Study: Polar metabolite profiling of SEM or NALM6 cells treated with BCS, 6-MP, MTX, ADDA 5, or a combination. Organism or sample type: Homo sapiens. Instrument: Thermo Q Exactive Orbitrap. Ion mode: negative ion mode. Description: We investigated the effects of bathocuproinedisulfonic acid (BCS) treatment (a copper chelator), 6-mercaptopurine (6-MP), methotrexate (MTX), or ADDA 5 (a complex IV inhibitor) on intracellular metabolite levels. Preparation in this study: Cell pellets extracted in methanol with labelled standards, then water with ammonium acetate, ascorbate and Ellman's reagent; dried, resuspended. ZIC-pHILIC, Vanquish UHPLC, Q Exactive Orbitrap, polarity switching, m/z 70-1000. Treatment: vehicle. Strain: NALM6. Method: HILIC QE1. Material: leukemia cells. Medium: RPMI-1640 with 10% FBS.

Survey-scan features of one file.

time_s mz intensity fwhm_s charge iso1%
419 91.728 6.8e5 5 - -
419 376.050 6.5e5 5 - -
419 322.003 6.1e5 4 - -
419 586.993 6.1e5 5 - -
419 353.009 5.9e5 5 - -
419 350.053 5.9e5 5 - -
419 352.058 5.9e5 5 - -
419 259.046 5.8e5 5 - -
419 199.991 5.7e5 8 - -
419 198.986 5.7e5 6 - -
419 490.430 5.6e5 4 - -
419 249.043 5.6e5 5 - -
419 274.001 5.6e5 6 - -
419 293.176 5.5e5 4 - -
419 108.022 5.5e5 26 - -
419 364.057 5.0e5 6 - -
419 299.035 5.0e5 5 - -
419 365.013 4.9e5 5 - -
422 327.057 2.3e6 4 - -
422 129.031 5.5e5 8 - -
424 250.985 1.6e6 7 - -
427 250.984 5.1e6 3 1 8
427 363.038 4.5e6 4 1 16
427 263.058 4.2e6 4 1 11
427 336.063 3.7e6 4 - -
427 341.019 3.2e6 3 - -
427 349.039 3.0e6 3 - -
427 308.067 2.9e6 4 - -
427 321.045 2.8e6 3 - -
427 364.991 2.5e6 3 - -
427 327.057 2.4e6 4 - -
427 291.053 2.1e6 4 - -
427 249.062 2.0e6 4 - -
427 229.959 1.9e6 4 - -
427 313.024 1.8e6 3 1 12
427 320.998 1.8e6 4 - -
427 275.002 1.7e6 4 - -
427 262.057 1.7e6 4 - -
427 381.049 1.7e6 4 - -
427 291.084 1.6e6 4 - -
427 293.050 1.6e6 4 - -
427 245.043 1.6e6 4 - -
427 261.062 1.5e6 4 - -
427 362.042 1.5e6 4 - -
427 277.057 1.4e6 4 - -
427 684.957 1.3e6 2 - -
427 305.033 1.2e6 4 - -
427 353.054 1.2e6 4 1 21
427 230.067 1.2e6 4 - -
427 382.966 1.2e6 5 1 21
427 247.046 1.1e6 4 - -
427 276.988 1.1e6 4 - -
427 431.077 1.1e6 4 - -
427 303.035 1.0e6 5 - -
427 426.938 1.0e6 4 - -
427 295.013 9.5e5 4 - -
427 229.987 9.4e5 4 - -
427 310.049 9.3e5 2 - -
427 316.991 9.0e5 5 - -
427 563.949 8.9e5 3 - -
427 277.038 8.8e5 5 - -
427 330.047 8.7e5 5 - -
427 357.058 7.7e5 6 - -
427 259.057 7.5e5 4 - -
427 273.073 7.2e5 4 - -
427 487.041 7.1e5 5 - -
427 283.264 7.0e5 4 - -
427 274.057 6.9e5 6 - -
427 274.001 6.8e5 4 - -
427 380.986 6.6e5 4 - -
427 222.990 6.0e5 5 - -
427 351.055 6.0e5 5 - -
427 380.065 5.8e5 6 - -
427 389.960 5.7e5 3 - -
427 293.069 5.6e5 3 - -
427 459.045 5.5e5 5 - -
427 428.095 5.5e5 4 - -
427 242.177 5.5e5 5 - -
427 316.068 5.5e5 4 - -
427 275.022 5.4e5 5 - -
427 262.063 5.3e5 6 - -
427 275.041 5.3e5 2 - -
430 105.019 8.7e6 10 - -
432 182.010 7.8e6 64 - -
432 123.999 7.7e6 11 1 5
432 363.038 7.5e6 3 1 10
432 94.981 7.5e6 10 - -
432 278.057 7.4e6 5 - -
432 309.064 7.2e6 5 - -
432 351.038 6.1e6 3 1 9
432 323.043 4.6e6 3 1 14
432 250.985 4.4e6 6 1 14
432 320.063 4.2e6 6 1 10
432 106.996 4.0e6 13 - -
432 263.058 3.6e6 3 - -
432 175.025 3.5e6 8 - -
432 317.032 3.3e6 8 1 16
432 364.991 2.8e6 3 - -
432 181.992 2.8e6 6 - -
432 155.993 2.7e6 11 - -
432 158.994 2.7e6 10 - -
432 249.062 2.7e6 4 1 4
432 321.045 2.6e6 3 - -
432 381.049 2.6e6 3 1 19
432 336.062 2.5e6 4 - -
432 331.029 2.4e6 3 - -
432 353.053 2.4e6 3 1 19
432 245.972 2.4e6 4 - -
432 138.002 2.4e6 6 - -
432 291.053 2.3e6 3 - -
432 305.033 2.2e6 3 - -
432 369.013 2.1e6 3 - -
432 333.028 1.9e6 3 - -
432 261.062 1.8e6 6 - -
432 255.233 1.8e6 6 - -
432 350.042 1.8e6 3 - -
432 262.057 1.8e6 3 - -
432 110.991 1.7e6 11 - -
432 348.057 1.7e6 8 - -
432 162.041 1.6e6 8 - -
432 365.054 1.6e6 3 1 18
432 308.067 1.6e6 5 - -
432 303.034 1.6e6 3 1 35
432 167.005 1.5e6 11 - -
432 198.986 1.5e6 10 - -
432 151.994 1.5e6 8 - -
432 293.051 1.5e6 3 - -
432 229.977 1.4e6 3 - -
432 229.987 1.3e6 3 - -
432 339.074 1.3e6 3 - -
432 431.077 1.3e6 3 - -
432 350.975 1.3e6 3 1 8
432 247.046 1.2e6 6 - -
432 202.036 1.2e6 40 - -
432 380.065 1.2e6 3 - -
432 323.008 1.2e6 3 - -
432 332.032 1.2e6 3 - -
432 141.020 1.2e6 14 - -
432 230.067 1.2e6 6 - -
432 291.084 1.1e6 6 - -
432 311.062 1.1e6 3 - -
432 323.063 1.1e6 3 - -
432 316.068 1.1e6 9 - -
432 426.938 1.1e6 3 1 9
432 322.047 1.1e6 3 - -
432 343.052 1.0e6 5 - -
432 145.060 1.0e6 10 - -
432 142.981 1.0e6 10 - -
432 293.176 9.7e5 3 - -
432 318.083 9.4e5 3 - -
432 292.068 9.3e5 8 - -
432 276.988 9.2e5 4 - -
432 319.048 9.2e5 3 - -
432 222.991 9.1e5 8 - -
432 302.052 8.9e5 4 - -
432 310.999 8.9e5 6 - -
432 273.073 8.8e5 3 - -
432 263.041 8.6e5 4 - -
432 449.106 8.2e5 6 - -
432 200.020 8.2e5 8 - -
432 380.987 8.0e5 4 - -
432 163.032 8.0e5 5 - -
432 275.041 8.0e5 3 - -
432 233.011 7.9e5 3 - -
432 245.044 7.9e5 3 - -
432 123.015 7.6e5 10 - -
432 184.025 7.5e5 10 - -
432 259.046 7.5e5 3 - -
432 380.052 7.5e5 4 - -
432 428.095 7.4e5 3 - -
432 259.057 7.4e5 3 - -
432 349.023 7.4e5 4 - -
432 340.967 7.3e5 9 - -
432 148.033 7.2e5 10 - -
432 177.041 7.2e5 8 - -
432 163.051 7.2e5 6 - -
432 295.013 7.1e5 5 - -
432 114.986 6.9e5 6 - -
432 185.987 6.9e5 19 - -
432 170.046 6.8e5 6 - -
432 291.073 6.7e5 3 - -
432 121.041 6.7e5 6 - -
432 685.961 6.6e5 4 - -
432 201.982 6.6e5 10 - -
432 153.020 6.5e5 8 - -
432 233.030 6.4e5 3 - -
432 161.026 6.4e5 5 - -
432 311.051 6.4e5 4 - -
432 275.014 6.3e5 11 - -
432 275.980 6.3e5 3 - -
432 264.073 6.2e5 5 - -
432 181.072 6.1e5 8 - -
432 235.046 6.1e5 8 - -
432 418.996 6.0e5 3 - -
432 373.947 6.0e5 4 - -
432 379.069 5.9e5 4 - -
432 193.035 5.9e5 6 - -
432 231.032 5.9e5 4 - -
432 108.004 5.8e5 6 - -
432 193.008 5.8e5 8 - -
432 159.030 5.6e5 8 - -
432 274.001 5.6e5 6 - -
432 293.069 5.6e5 4 - -
432 356.111 5.6e5 3 - -
432 160.025 5.5e5 10 - -
432 245.031 5.4e5 3 - -
432 114.056 5.4e5 18 - -
432 403.897 5.4e5 8 - -
432 330.020 5.3e5 4 - -
432 139.994 5.3e5 6 - -
432 163.076 5.3e5 8 - -
432 318.047 5.3e5 4 - -
432 339.038 5.1e5 6 - -
432 321.028 5.0e5 4 - -
432 378.049 5.0e5 8 - -
433 127.004 3.3e6 42 - -
433 88.988 1.8e6 11 - -
433 80.965 1.5e6 10 - -
433 168.984 1.1e6 11 - -
433 100.041 8.3e5 10 - -
433 83.025 5.7e5 11 - -
433 82.030 5.2e5 11 - -
433 86.025 5.1e5 11 - -
435 142.999 5.6e6 11 - -
435 289.038 3.5e6 5 1 12
435 71.014 3.1e6 8 - -
435 313.018 2.6e6 3 1 18
435 277.057 1.8e6 7 - -
435 362.042 1.6e6 5 - -
435 85.030 1.3e6 11 - -
435 112.988 1.3e6 10 - -
435 249.025 9.1e5 4 - -
435 288.041 8.8e5 3 - -
435 142.015 7.4e5 10 - -
435 322.981 7.0e5 8 - -
435 260.993 6.7e5 4 - -
435 316.036 5.8e5 10 - -
435 297.023 5.1e5 4 - -
435 234.062 5.1e5 4 - -
435 305.052 4.9e5 4 - -
437 145.020 5.7e6 8 - -
437 99.009 5.7e6 10 - -
437 180.991 5.4e6 5 - -
437 337.042 4.4e6 4 1 11
437 145.019 4.3e6 8 - -
437 214.997 2.4e6 5 - -
437 96.970 1.9e6 5 - -
437 226.997 1.7e6 4 - -
437 305.015 1.6e6 5 1 18
437 160.991 1.5e6 8 - -
437 145.024 1.2e6 8 - -
437 307.032 1.1e6 5 - -
437 102.020 1.0e6 8 - -
437 116.007 1.0e6 10 - -
437 355.052 7.6e5 4 - -
437 208.986 6.6e5 8 - -
437 140.983 6.5e5 8 - -
437 166.015 6.3e5 11 - -
437 319.031 5.2e5 5 - -
443 351.038 2.3e6 5 - -
443 75.009 1.1e6 14 - -
443 85.004 8.6e5 13 - -
443 229.977 7.2e5 5 - -
443 110.025 6.5e5 14 - -
445 145.006 2.1e6 13 - -
445 88.004 1.3e6 14 - -
445 409.044 6.1e5 4 - -
445 151.994 4.9e5 6 - -
446 103.004 4.7e6 11 - -
446 71.014 3.7e6 6 - -
448 154.999 1.2e6 14 - -
448 136.033 1.2e6 13 - -
448 144.003 8.9e5 14 - -
448 316.068 6.6e5 13 - -
448 168.984 6.0e5 11 - -
449 208.986 2.3e6 11 - -
449 88.988 1.8e6 13 - -
449 94.981 1.6e6 13 - -
449 140.983 1.2e6 24 - -
451 160.991 8.4e6 6 - -
451 105.019 7.8e6 14 - -
451 145.020 6.9e6 11 - -
451 161.009 6.6e6 8 - -
451 147.030 6.6e6 14 - -
451 99.009 6.4e6 11 1 4
451 96.970 5.3e6 6 - -
451 71.014 5.0e6 5 - -
451 345.027 4.8e6 8 - -
451 306.986 4.4e6 13 - -
451 145.022 4.4e6 8 - -
451 226.997 4.2e6 5 1 10
451 214.997 3.7e6 6 - -
451 173.009 3.7e6 11 - -
451 145.061 3.1e6 6 - -
451 158.993 3.0e6 11 - -
451 144.968 2.8e6 6 - -
451 299.022 2.6e6 8 1 15
451 305.016 2.6e6 4 - -
451 127.004 2.4e6 13 - -
451 145.026 2.2e6 6 - -
451 101.024 2.2e6 13 - -
451 145.002 2.2e6 6 - -
451 175.025 2.0e6 13 - -
451 98.967 1.9e6 6 - -
451 309.047 1.9e6 4 - -
451 190.036 1.9e6 13 - -
451 123.999 1.8e6 11 - -
451 106.996 1.7e6 6 - -
451 133.014 1.7e6 11 - -
451 209.031 1.7e6 6 - -
451 216.994 1.5e6 6 - -
451 112.988 1.5e6 13 - -
451 202.973 1.5e6 11 - -
451 117.019 1.4e6 8 - -
451 344.031 1.3e6 4 - -
451 85.030 1.3e6 8 - -
451 111.009 1.2e6 11 - -
451 206.031 1.2e6 6 - -
451 307.031 1.1e6 3 - -
451 89.025 1.1e6 14 - -
451 178.975 1.0e6 8 - -
451 283.987 1.0e6 5 1 9
451 247.046 9.6e5 8 1 9
451 222.992 9.6e5 5 - -
451 196.986 9.5e5 6 - -
451 141.020 9.1e5 6 - -
451 83.014 8.7e5 11 - -
451 130.015 8.5e5 10 - -
451 130.981 8.5e5 10 - -
451 235.046 8.3e5 6 - -
451 124.988 7.9e5 24 - -
451 249.026 7.7e5 8 - -
451 122.025 7.5e5 11 - -
451 361.023 7.5e5 5 1 5
451 298.026 7.1e5 5 - -
451 210.983 7.0e5 10 - -
451 226.013 7.0e5 8 - -
451 164.028 6.5e5 10 - -
451 160.025 6.4e5 10 - -
451 118.015 6.2e5 11 - -
451 119.035 6.1e5 6 - -
451 378.037 5.9e5 7 - -
451 371.047 5.6e5 4 - -
451 281.052 5.5e5 5 - -
451 166.015 5.5e5 14 - -
451 162.987 5.4e5 6 - -
451 83.025 5.3e5 10 - -
451 355.052 5.2e5 3 - -
451 276.988 5.2e5 3 - -
452 391.033 5.3e6 5 - -
452 379.033 1.5e6 12 1 14
453 145.006 5.4e6 6 1 11
453 197.808 3.1e6 8 - -
453 195.811 2.2e6 8 - -
453 215.033 2.0e6 8 - -
453 199.805 1.5e6 6 - -
453 118.051 1.1e6 8 - -
453 145.029 1.1e6 8 - -
453 402.118 9.8e5 6 1 13
453 217.030 6.4e5 8 - -
453 92.928 6.3e5 5 - -
453 162.041 5.4e5 10 - -
459 306.986 8.4e6 6 1 12
459 226.997 7.8e6 6 1 9
459 292.073 5.5e6 6 1 11
459 231.062 5.0e6 6 1 7
459 365.993 4.0e6 5 1 13
459 231.051 3.0e6 5 1 17
459 85.030 2.2e6 6 - -
459 390.037 2.1e6 5 - -
459 341.975 1.5e6 5 1 17
459 222.992 1.5e6 5 - -
459 277.057 1.4e6 6 - -
459 506.981 1.4e6 6 1 21
459 335.017 1.3e6 10 1 20
459 345.028 1.3e6 5 - -
459 382.966 1.3e6 7 - -
459 229.977 1.1e6 4 - -
459 249.025 1.1e6 5 - -
459 226.013 9.9e5 6 - -
459 371.047 9.7e5 6 - -
459 286.003 9.0e5 4 1 2
459 423.090 8.5e5 6 1 3
459 269.879 8.1e5 6 - -
459 336.063 6.7e5 6 - -
459 245.972 6.3e5 5 - -
459 244.023 6.3e5 6 - -
459 318.052 6.2e5 6 - -
459 391.089 6.1e5 5 - -
459 263.041 6.0e5 6 - -
459 276.988 5.7e5 6 - -
459 365.009 5.2e5 6 - -
461 311.062 8.6e6 5 1 8
461 242.080 8.4e6 6 1 7
461 391.033 7.8e6 5 1 13
461 147.030 6.4e6 10 - -
461 163.025 6.2e6 6 - -
461 161.009 5.9e6 10 - -
461 99.009 5.2e6 6 - -
461 173.009 5.1e6 10 - -
